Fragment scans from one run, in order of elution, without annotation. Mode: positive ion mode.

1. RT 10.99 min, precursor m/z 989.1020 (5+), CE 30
577.320	91
578.321	32
935.422	100
936.432	34
1048.503	79
1049.509	36
1119.547	58
1120.542	50
1165.582	36
1185.962	39
1186.621	42
1194.334	48
1216.602	34
1218.617	33

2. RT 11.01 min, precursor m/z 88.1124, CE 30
56.050	4
69.071	5
70.066	100
72.082	4
72.999	11

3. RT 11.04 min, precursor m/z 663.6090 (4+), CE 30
201.122	91
225.122	74
243.133	59
247.130	100
687.370	44
687.716	39
693.374	43
693.707	70
912.461	44
976.023	40
976.512	64
1140.119	48
1154.104	53
1154.635	42

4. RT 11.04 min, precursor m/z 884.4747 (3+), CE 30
201.123	38
225.122	54
243.134	37
247.131	40
1075.085	35
1075.592	34
1139.608	41
1140.115	54
1140.621	30
1153.635	80
1154.115	100
1154.634	62
1261.186	33
1465.841	31

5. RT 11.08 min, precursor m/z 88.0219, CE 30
56.050	4
69.071	9
70.066	100
72.999	12

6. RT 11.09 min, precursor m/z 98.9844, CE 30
55.055	1
70.066	1
83.086	1
98.985	100

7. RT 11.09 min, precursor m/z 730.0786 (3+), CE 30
169.134	47
185.165	100
197.129	20
211.145	16
213.159	97
262.117	15
316.164	16
430.207	30
501.284	16
529.282	24
833.939	20
911.480	16
1025.510	29
1138.579	28

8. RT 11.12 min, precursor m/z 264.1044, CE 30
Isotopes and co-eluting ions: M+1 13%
60.972	47
75.882	39
81.071	41
83.086	76
95.086	43
98.862	37
101.060	42
101.913	45
165.129	96
175.112	45
177.129	100
217.952	57
229.144	75

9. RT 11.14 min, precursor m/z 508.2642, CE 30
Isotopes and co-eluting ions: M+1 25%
59.050	20
72.106	3
88.076	5
97.065	4
117.092	14
136.062	4
150.090	3
193.144	5
194.082	100
195.083	5

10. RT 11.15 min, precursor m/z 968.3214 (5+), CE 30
833.935	100
834.438	80
834.945	46
878.468	33
884.128	31
884.475	50
884.801	38
885.121	35
917.479	34
931.990	44
932.494	32
1025.517	35
1138.588	37
1666.888	43

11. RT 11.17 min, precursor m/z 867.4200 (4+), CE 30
242.148	43
244.093	100
245.076	73
262.104	56
678.269	30
855.755	42
856.088	47
856.420	44
856.753	29
1226.604	31
1283.142	40
1283.655	74
1284.126	63
1284.652	37

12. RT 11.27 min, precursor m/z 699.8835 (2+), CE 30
129.102	13
130.065	9
132.102	14
159.093	10
169.133	100
173.129	9
183.150	13
197.128	29
216.135	8
219.134	21
312.155	45
313.157	7
425.241	8
974.519	9

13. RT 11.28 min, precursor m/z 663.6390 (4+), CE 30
185.128	56
242.184	36
672.394	33
675.897	27
742.763	100
743.089	31
743.435	42
780.114	30
842.986	26
1007.596	43
1113.605	52
1114.134	56
1114.628	29
2074.534	31

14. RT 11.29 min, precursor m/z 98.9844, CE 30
55.055	1
70.066	1
71.050	2
82.066	1
83.086	1
98.984	100

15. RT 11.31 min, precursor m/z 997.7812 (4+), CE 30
416.214	85
970.033	38
988.518	46
1017.866	34
1084.273	36
1084.578	33
1154.304	37
1159.641	34
1182.599	39
1259.989	39
1260.329	65
1260.668	100
1261.008	86
1625.387	34

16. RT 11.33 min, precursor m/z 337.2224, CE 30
58.066	5
111.081	3
320.196	100
321.197	12

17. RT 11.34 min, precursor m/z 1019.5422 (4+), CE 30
416.213	100
955.494	43
955.830	47
970.262	46
1050.219	50
1050.541	42
1050.886	40
1083.260	40
1083.591	68
1083.892	41
1116.249	42
1116.605	52
1154.604	42
1260.668	42

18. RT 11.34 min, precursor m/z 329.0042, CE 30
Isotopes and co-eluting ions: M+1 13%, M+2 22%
98.984	100
174.993	9
176.990	4

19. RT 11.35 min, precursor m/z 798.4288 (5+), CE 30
416.214	82
716.869	56
769.194	59
780.424	60
837.948	62
866.204	79
947.510	80
956.172	90
1050.897	63
1083.562	100
1083.901	68
1107.567	72
1121.934	78
1122.255	75

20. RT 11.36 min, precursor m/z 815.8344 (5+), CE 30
416.213	90
709.875	77
807.428	74
812.434	76
812.939	72
837.442	89
837.695	71
865.960	82
866.223	89
906.485	70
988.518	100
989.196	74
1013.201	70
1050.571	76

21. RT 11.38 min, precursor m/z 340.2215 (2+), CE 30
58.066	4
59.050	8
72.082	5
89.060	4
98.097	13
99.081	5
113.060	12
116.071	17
125.097	10
142.122	6
158.117	100
159.121	7
176.129	9
193.121	5

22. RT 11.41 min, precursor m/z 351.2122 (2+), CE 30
72.082	15
88.076	8
98.097	28
113.060	13
116.071	42
158.117	92
159.121	8
239.090	11
334.214	100
335.219	11
351.211	17
423.236	13
544.311	91
545.311	20

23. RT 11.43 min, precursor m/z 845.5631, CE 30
401.164	25
604.390	38
604.884	26
654.375	25
668.899	61
669.409	71
732.951	100
733.457	75
733.953	32
788.488	26
796.975	62
797.483	47
797.980	29

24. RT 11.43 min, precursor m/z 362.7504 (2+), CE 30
72.082	9
81.071	11
97.065	19
98.097	11
99.044	27
101.060	10
113.060	22
116.108	27
123.080	11
125.097	19
127.076	15
136.061	12
157.085	10
158.117	100

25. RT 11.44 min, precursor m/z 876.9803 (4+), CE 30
334.174	100
335.179	21
841.450	17
878.796	21
879.131	14
884.118	15
884.474	35
884.804	22
885.126	17
917.821	13
1325.700	13
1326.221	19
1326.712	23
1375.739	17

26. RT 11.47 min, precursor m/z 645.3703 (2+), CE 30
114.055	9
120.081	9
186.087	15
229.154	100
230.157	9
370.168	7
465.749	8
801.439	8
920.526	12
948.514	18
1033.581	45
1034.594	19
1061.592	18
1062.611	10

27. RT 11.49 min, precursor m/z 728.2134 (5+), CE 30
295.131	77
358.124	100
471.211	45
761.383	27
761.902	25
779.948	27
780.196	20
780.692	25
805.039	20
808.975	25
811.904	51
812.412	42
878.545	27
903.181	19

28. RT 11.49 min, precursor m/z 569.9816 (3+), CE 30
120.081	24
175.119	71
183.150	25
186.088	31
324.178	19
437.215	30
460.765	17
550.297	34
647.349	100
648.353	39
670.397	22
797.938	29
798.451	19
801.434	22

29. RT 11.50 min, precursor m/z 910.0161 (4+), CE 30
295.132	39
358.124	100
471.212	42
779.941	29
780.185	29
780.439	30
803.956	34
808.469	38
808.702	34
837.235	21
883.530	21
914.537	25
941.206	24
1039.933	22

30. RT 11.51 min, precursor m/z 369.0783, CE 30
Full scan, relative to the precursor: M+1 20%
123.044	4
153.001	5
261.021	100
262.024	8
275.036	34
288.113	5
369.078	59

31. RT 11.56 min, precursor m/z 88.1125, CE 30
56.050	4
60.082	4
70.066	100
72.082	4
72.999	12

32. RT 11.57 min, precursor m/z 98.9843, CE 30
55.055	1
58.066	1
69.034	1
70.066	1
71.050	1
83.086	1
98.984	100

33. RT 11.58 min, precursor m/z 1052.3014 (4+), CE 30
314.153	92
416.212	100
988.518	47
988.842	42
1083.562	68
1116.253	52
1116.607	47
1154.267	47
1154.598	57
1260.329	53
1261.008	47
1292.681	72
1293.034	80
1293.342	58

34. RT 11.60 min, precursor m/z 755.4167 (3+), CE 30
187.144	17
197.128	18
228.170	16
296.197	14
405.179	16
726.426	100
727.429	45
855.446	27
855.942	38
856.447	25
873.501	67
874.511	33
1001.587	14
1002.609	16

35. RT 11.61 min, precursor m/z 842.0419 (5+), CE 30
314.152	100
416.214	70
837.695	49
865.721	47
906.485	37
946.846	36
956.172	36
988.518	47
1013.201	45
1050.541	48
1050.897	45
1083.901	43
1116.607	49
1122.290	45

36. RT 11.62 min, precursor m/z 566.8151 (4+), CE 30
173.129	37
194.828	18
200.021	19
405.179	16
493.219	21
726.432	100
727.433	44
760.408	19
837.396	23
855.449	27
873.504	66
874.509	40
1566.855	22
1748.223	22

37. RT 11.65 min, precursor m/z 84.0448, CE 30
55.055	15
56.050	21
71.046	1
71.952	1
84.045	100

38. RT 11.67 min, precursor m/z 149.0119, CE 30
54.352	12
71.502	29
78.237	15
84.960	100
89.350	16
98.770	15
121.617	14

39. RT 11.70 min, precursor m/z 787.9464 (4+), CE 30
671.383	41
727.914	86
728.418	77
855.493	35
855.824	42
856.155	34
898.510	40
898.866	37
937.188	31
937.515	29
974.868	63
975.208	100
975.552	83
975.866	48

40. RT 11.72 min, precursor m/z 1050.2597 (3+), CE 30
631.374	24
671.383	23
727.914	82
728.417	63
728.923	22
898.510	35
1012.561	27
1012.895	45
1013.227	43
1013.560	24
1045.265	20
1050.250	100
1694.917	40
1695.974	27

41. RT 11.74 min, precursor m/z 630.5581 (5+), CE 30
573.313	33
606.326	14
614.838	38
615.347	12
622.856	12
662.370	10
671.386	100
671.878	91
672.377	15
672.874	13
683.917	12
711.384	16
847.976	25
848.468	20

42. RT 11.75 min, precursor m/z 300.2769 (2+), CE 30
58.066	100
140.144	63
141.147	5
207.670	3
263.734	18
264.235	6
300.276	29
321.275	8
347.296	4
348.285	8
460.411	58
461.415	18
486.425	21
487.433	7

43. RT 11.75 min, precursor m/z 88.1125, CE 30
56.050	6
60.082	4
70.066	100
72.999	12

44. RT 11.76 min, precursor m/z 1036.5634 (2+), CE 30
228.134	52
230.151	60
280.129	39
299.175	41
325.187	60
343.200	26
396.225	90
414.238	100
513.298	49
616.311	30
677.382	25
715.390	39
828.477	30
852.461	32

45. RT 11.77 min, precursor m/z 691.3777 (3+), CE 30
166.086	66
200.071	64
221.092	69
228.135	59
230.151	79
246.076	89
263.102	93
280.129	63
396.224	77
414.239	100
513.298	71
593.313	55
677.377	44
715.391	43

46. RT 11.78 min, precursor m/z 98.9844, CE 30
55.055	1
56.050	1
70.066	1
71.050	1
79.055	1
80.975	1
83.086	1
98.984	100

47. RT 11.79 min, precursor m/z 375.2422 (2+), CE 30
58.066	47
69.971	11
72.081	6
83.050	100
84.053	5
88.076	7
97.065	7
98.097	7
113.060	8
116.071	17
127.076	8
140.144	43
141.147	7
158.117	70

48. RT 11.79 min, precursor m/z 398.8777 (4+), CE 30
140.143	100
141.145	7
485.458	6
545.493	4
601.555	11
602.059	13
657.610	7
658.123	12
923.815	4
950.838	7
1062.955	13
1063.975	9
1175.075	7
1176.108	5

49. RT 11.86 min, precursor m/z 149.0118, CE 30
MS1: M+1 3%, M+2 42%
84.961	100
121.029	16

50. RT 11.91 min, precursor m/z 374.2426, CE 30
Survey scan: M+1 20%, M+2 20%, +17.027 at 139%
57.071	3
58.066	3
140.144	2
207.113	1
290.188	1
291.171	7
292.172	1
300.172	3
356.235	1
374.243	100

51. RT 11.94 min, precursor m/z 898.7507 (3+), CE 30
185.090	23
204.134	40
219.150	56
247.145	24
276.169	26
284.138	44
351.201	26
370.170	25
431.208	30
634.332	100
941.426	29
1072.451	37
1134.536	76
1135.529	42

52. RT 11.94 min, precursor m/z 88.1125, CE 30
56.050	4
60.082	4
69.071	3
70.066	100
72.999	12

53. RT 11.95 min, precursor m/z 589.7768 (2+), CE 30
86.097	55
87.056	18
88.040	12
114.055	20
136.076	40
159.092	100
186.088	16
216.114	19
244.108	23
329.161	13
357.156	15
358.150	16
471.192	17
542.233	22

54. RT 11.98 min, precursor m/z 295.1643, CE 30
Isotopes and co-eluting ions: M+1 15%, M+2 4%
73.040	8
217.121	5
235.132	100
236.137	7
236.879	3

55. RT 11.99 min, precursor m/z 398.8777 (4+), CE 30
140.143	100
141.147	6
545.493	7
545.988	6
601.551	14
602.057	13
657.610	8
658.117	10
950.838	8
951.840	6
1062.951	13
1063.976	9
1175.114	7
1176.108	6

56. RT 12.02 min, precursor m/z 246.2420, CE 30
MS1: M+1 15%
57.070	1
70.066	1
81.890	1
88.076	2
106.086	2
115.075	1
121.102	1
125.921	1
228.233	3
246.241	100

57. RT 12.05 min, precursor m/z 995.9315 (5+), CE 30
840.785	51
841.125	72
841.456	48
929.271	41
929.513	41
947.039	36
1088.825	42
1260.668	46
1261.172	57
1261.688	53
1271.349	70
1271.693	100
1272.037	56
1465.786	41

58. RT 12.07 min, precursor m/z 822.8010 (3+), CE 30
185.165	26
217.154	33
243.098	100
314.173	24
342.165	53
471.211	29
703.724	43
704.060	46
1012.555	28
1013.048	33
1055.080	26
1069.093	40
1069.584	43
1070.086	35

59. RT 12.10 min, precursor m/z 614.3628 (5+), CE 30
689.138	34
693.413	49
767.961	33
811.140	50
811.469	38
811.798	34
812.149	33
849.148	37
849.500	65
876.179	50
881.500	100
881.839	91
882.162	76
882.510	58

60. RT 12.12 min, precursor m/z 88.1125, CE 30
56.050	4
60.082	3
70.066	100
72.999	10

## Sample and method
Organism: Homo sapiens
MS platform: Agilent 6545 QTOF
Extract: 80% methanol
Strain: MDA-MB-231
Material: breast cancer cells
Genotype: KDM2B knockdown (shKDM2B)
Sample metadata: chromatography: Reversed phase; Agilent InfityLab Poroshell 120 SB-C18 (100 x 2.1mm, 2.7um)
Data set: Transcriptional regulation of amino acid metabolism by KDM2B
